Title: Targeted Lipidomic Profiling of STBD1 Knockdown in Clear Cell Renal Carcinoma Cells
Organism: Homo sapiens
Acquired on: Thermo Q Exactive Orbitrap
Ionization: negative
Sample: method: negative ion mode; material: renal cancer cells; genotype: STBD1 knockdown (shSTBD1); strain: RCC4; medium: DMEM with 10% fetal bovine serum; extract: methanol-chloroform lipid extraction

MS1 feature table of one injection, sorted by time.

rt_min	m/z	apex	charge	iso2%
7.92	859.535	1.5e5	-	-
7.92	752.544	1.2e5	-	-
7.92	1002.469	8.0e4	-	-
7.92	894.548	7.3e4	-	-
7.92	766.540	4.3e4	-	-
7.92	283.192	3.7e4	-	-
7.92	222.878	3.7e4	-	-
7.92	255.160	2.0e4	-	-
7.92	315.834	2.0e4	-	-
7.95	977.538	1.6e5	-	-
7.95	915.600	1.3e5	1	-
7.95	1227.748	7.6e4	-	-
7.95	1410.260	7.5e4	-	-
7.95	586.461	6.1e4	-	-
7.98	219.845	8.0e4	-	-
7.98	596.490	7.1e4	-	-
7.98	979.546	5.8e4	-	-
7.98	744.497	2.8e4	-	-
8.01	788.547	1.4e5	1	-
8.01	898.482	1.0e5	-	-
8.01	248.986	3.6e4	-	-
8.01	1054.523	2.8e4	-	-
8.01	315.254	2.2e4	-	-
8.04	256.955	1.1e5	-	-
8.04	680.488	5.1e4	-	-
8.04	734.534	4.7e4	-	-
8.06	918.548	9.8e4	1	-
8.06	1039.498	6.9e4	1	-
8.06	961.479	6.5e4	-	-
8.06	367.264	5.8e4	-	-
8.09	1042.592	1.5e5	-	-
8.09	1450.134	1.3e5	1	-
8.09	1019.516	1.2e5	1	-
8.09	764.555	1.1e5	1	-
8.09	873.512	9.7e4	-	-
8.09	215.128	7.9e4	-	-
8.09	941.499	6.9e4	-	-
8.09	972.512	6.4e4	-	-
8.09	338.198	6.1e4	-	-
8.09	299.259	3.5e4	-	-
8.11	892.489	1.2e5	1	-
8.11	313.239	7.2e4	-	-
8.11	1538.101	6.9e4	-	-
8.11	745.482	5.4e4	-	-
8.11	491.359	4.3e4	-	-
8.11	255.233	3.5e4	-	-
8.14	873.550	1.5e5	1	-
8.14	221.154	1.5e5	-	-
8.14	421.227	1.2e5	-	-
8.14	361.163	8.7e4	-	-
8.14	473.306	5.4e4	-	-
8.14	210.949	3.9e4	-	-
8.17	242.176	1.5e5	-	-
8.17	924.499	1.5e5	-	-
8.17	674.513	1.4e5	-	-
8.17	383.353	1.3e5	-	-
8.17	944.563	1.2e5	-	-
8.17	239.903	1.0e5	-	-
8.17	553.338	1.0e5	-	-
8.17	377.273	1.0e5	-	-
8.17	201.113	8.4e4	-	-
8.17	808.489	7.1e4	-	-
8.17	229.874	5.9e4	-	-
8.17	201.076	4.1e4	-	-
8.19	700.528	1.6e5	-	-
8.19	787.549	1.5e5	-	-
8.19	690.508	1.0e5	1	-
8.19	821.532	6.0e4	-	-
8.22	840.597	1.2e5	-	-
8.22	231.931	1.2e5	-	-
8.22	997.524	1.1e5	-	-
8.22	943.508	9.6e4	-	-
8.22	623.303	7.2e4	-	-
8.22	849.618	5.9e4	-	-
8.25	631.335	1.5e5	-	-
8.25	621.306	1.2e5	-	-
8.25	730.252	1.1e5	-	-
8.25	899.565	1.1e5	-	-
8.25	632.337	1.1e5	-	-
8.25	221.024	4.1e4	-	-
8.25	241.181	3.0e4	-	-
8.27	578.513	1.5e5	-	-
8.27	491.360	5.8e4	-	-
8.27	225.113	3.2e4	-	-
8.30	954.492	7.8e4	-	-
8.33	902.491	9.5e4	-	-
8.33	1576.077	7.1e4	-	-
8.33	974.490	7.0e4	-	-
8.33	836.502	6.0e4	-	-
8.35	830.494	1.2e5	-	-
8.35	1048.495	8.2e4	-	-
8.35	717.528	8.1e4	-	-
8.35	906.503	8.1e4	-	-
8.35	1509.094	7.4e4	-	-
8.35	970.478	6.8e4	-	-
8.35	850.483	6.7e4	-	-
8.35	1116.482	4.8e4	-	-
8.35	239.949	4.8e4	-	-
8.38	782.495	1.1e5	1	-
8.38	962.536	8.7e4	-	-
8.38	1042.479	4.6e4	-	-
8.38	285.207	4.5e4	-	-
8.38	257.176	4.1e4	-	-
8.41	836.582	1.5e5	1	-
8.46	339.233	4.5e4	-	-
8.46	378.918	4.3e4	-	-
8.49	648.482	1.3e5	-	-
8.49	662.477	1.2e5	-	-
8.52	802.527	1.6e5	-	-
8.52	778.484	1.5e5	-	-
8.52	814.500	1.4e5	-	-
8.52	843.480	1.2e5	-	-
8.52	786.569	1.1e5	-	-
8.52	261.134	7.4e4	-	-
8.52	948.528	7.3e4	-	-
8.52	988.550	6.5e4	-	-
8.52	883.494	5.7e4	-	-
8.54	946.578	6.2e4	1	-
8.54	824.545	5.6e4	-	-
8.54	283.264	2.8e4	-	-
8.57	242.943	4.8e4	-	-
8.60	792.532	1.4e5	1	42
8.60	834.566	1.3e5	-	-
8.60	1006.522	1.3e5	1	29
8.60	764.547	1.0e5	-	-
8.60	937.582	8.1e4	1	-
8.60	928.508	7.8e4	-	-
8.60	1074.509	7.0e4	1	-
8.60	904.607	5.4e4	-	-
8.60	1560.121	5.2e4	-	-
8.60	932.519	4.9e4	1	-
8.60	996.494	4.7e4	-	-
8.60	862.517	3.7e4	1	-
8.60	377.273	3.2e4	-	-
8.60	230.956	2.8e4	-	-
8.60	243.123	2.1e4	-	-
8.63	808.511	1.2e5	-	-
8.63	756.480	1.1e5	1	-
8.63	790.501	9.3e4	1	-
8.63	860.518	9.3e4	-	-
8.63	876.499	7.1e4	1	-
8.63	822.562	6.2e4	-	-
8.63	944.486	4.8e4	-	-
8.63	854.521	4.7e4	-	-
8.63	283.191	4.2e4	-	-
8.63	1142.497	3.6e4	-	-
8.63	1068.492	3.5e4	-	-
8.63	1000.505	3.5e4	-	-
8.63	864.571	3.2e4	-	-
8.63	306.938	3.2e4	-	-
8.63	200.641	3.1e4	-	-
8.63	283.170	3.0e4	-	-
8.63	1064.481	2.4e4	-	-
8.65	1023.543	1.4e5	1	-
8.65	911.566	1.2e5	1	-
8.65	1091.529	7.3e4	-	-
8.65	917.539	6.0e4	-	-
8.65	858.486	4.3e4	-	-
8.65	326.221	3.2e4	-	-
8.65	697.501	2.8e4	-	-
8.65	215.092	2.5e4	-	-
8.65	289.885	2.3e4	-	-
8.68	806.496	1.5e5	1	-
8.68	1076.638	1.0e5	1	-
8.68	874.483	6.6e4	-	-
8.68	768.556	6.0e4	-	-
8.68	239.129	2.6e4	-	-
8.68	362.167	2.2e4	-	-
8.68	770.535	2.2e4	-	-
8.68	306.920	2.2e4	-	-
8.71	818.547	9.1e4	-	-
8.71	819.550	7.6e4	1	65
8.71	886.533	5.8e4	-	-
8.71	1100.525	4.5e4	1	-
8.71	943.554	4.4e4	-	-
8.71	954.520	4.0e4	-	-
8.71	221.842	3.6e4	-	-
8.71	215.868	2.5e4	-	-
8.73	1032.539	1.2e5	1	-
8.73	850.483	1.1e5	1	-
8.73	918.472	6.5e4	-	-
8.73	843.537	5.4e4	-	-
8.73	219.845	4.3e4	-	-
8.73	772.467	4.3e4	-	-
8.73	986.460	3.1e4	-	-
8.73	201.076	3.0e4	-	-
8.73	396.891	2.8e4	-	-
8.73	231.871	2.4e4	-	-
8.73	911.526	2.3e4	-	-
8.76	801.566	1.6e5	-	-
8.76	822.483	6.8e4	-	-
8.76	229.874	6.2e4	-	-
8.76	201.149	3.0e4	-	-
8.76	474.286	2.7e4	-	-
8.76	225.897	2.6e4	-	-
8.76	229.920	2.2e4	-	-
8.76	344.135	2.0e4	-	-
8.76	327.218	1.5e4	-	-
8.84	814.596	1.5e5	-	-
8.84	862.597	1.4e5	1	-
